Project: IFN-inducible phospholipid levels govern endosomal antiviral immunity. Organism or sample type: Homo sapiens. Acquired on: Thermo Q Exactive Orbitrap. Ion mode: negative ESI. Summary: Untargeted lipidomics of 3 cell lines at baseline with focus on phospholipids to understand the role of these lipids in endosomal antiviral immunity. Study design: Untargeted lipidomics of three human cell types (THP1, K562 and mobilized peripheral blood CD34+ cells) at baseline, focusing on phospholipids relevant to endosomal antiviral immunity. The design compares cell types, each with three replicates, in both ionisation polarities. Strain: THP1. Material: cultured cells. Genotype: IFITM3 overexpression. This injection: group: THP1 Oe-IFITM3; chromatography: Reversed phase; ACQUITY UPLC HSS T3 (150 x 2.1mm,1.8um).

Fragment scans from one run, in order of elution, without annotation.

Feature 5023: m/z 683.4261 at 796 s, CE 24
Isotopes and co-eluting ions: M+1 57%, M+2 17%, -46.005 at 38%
Intense: 61.987 / 279.233 / 505.320 / 506.321 | Moderate: 62.960 / 75.031 / 78.011 / 83.049 / 92.074 / 97.881 / 123.923 / 144.040 / 265.220 / 351.257 / 485.948 / 637.411 / 638.420

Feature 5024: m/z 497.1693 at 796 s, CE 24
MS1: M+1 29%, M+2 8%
Intense: 61.987 / 92.075 / 171.984 / 497.171 | Moderate: 50.899 / 70.021 / 76.000 / 218.069 / 305.109

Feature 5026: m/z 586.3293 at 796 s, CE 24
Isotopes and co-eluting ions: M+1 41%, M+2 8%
Intense: 61.987 | Moderate: 51.856 / 58.829 / 99.178 / 139.452 / 230.198 / 396.825

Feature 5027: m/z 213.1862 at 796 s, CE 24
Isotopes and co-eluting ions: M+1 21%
Intense: 213.186 | Moderate: 59.012 / 61.987 / 124.958 / 125.905 / 168.989 / 179.858 / 180.033 / 180.858 / 197.991

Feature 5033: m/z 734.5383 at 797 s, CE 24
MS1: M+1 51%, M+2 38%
Intense: 92.075 / 225.187 / 227.202 / 253.218 / 255.233 / 256.238 / 301.219 / 674.514 | Moderate: 88.003 / 209.250 / 241.219 / 257.227 / 432.294 / 450.301 / 675.512

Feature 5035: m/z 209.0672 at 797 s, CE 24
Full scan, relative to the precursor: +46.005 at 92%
Intense: 76.969 / 119.961 / 209.067 | Moderate: 61.987 / 90.922 / 92.073 / 127.000 / 189.855 / 191.057 / 207.011

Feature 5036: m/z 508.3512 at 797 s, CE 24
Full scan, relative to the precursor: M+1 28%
Intense: 59.013 / 61.987 | Moderate: 50.997 / 52.075 / 60.016 / 63.007 / 92.075 / 136.958 / 224.966

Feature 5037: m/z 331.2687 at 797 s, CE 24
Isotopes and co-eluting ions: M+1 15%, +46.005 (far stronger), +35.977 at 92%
Intense: 92.076 / 331.269 | Moderate: 60.926 / 80.099 / 84.899

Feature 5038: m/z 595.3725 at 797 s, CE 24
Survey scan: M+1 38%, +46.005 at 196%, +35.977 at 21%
Intense: 51.274 / 51.812 / 111.494 / 123.672 / 317.421 / 331.219 / 463.276 / 505.320

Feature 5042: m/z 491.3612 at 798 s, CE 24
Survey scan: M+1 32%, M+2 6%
Intense: 59.013 / 92.076 / 106.952 / 145.033 / 196.203 / 303.745

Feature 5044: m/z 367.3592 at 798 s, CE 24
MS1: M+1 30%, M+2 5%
Intense: 367.359 | Moderate: 61.987 / 283.267 / 297.154 / 321.371 | Faint: 149.148 / 221.957

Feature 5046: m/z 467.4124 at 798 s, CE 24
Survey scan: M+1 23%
Intense: 50.928 / 61.987 / 72.101 / 83.049 / 92.075 / 200.075 / 330.696 / 356.285 / 383.302
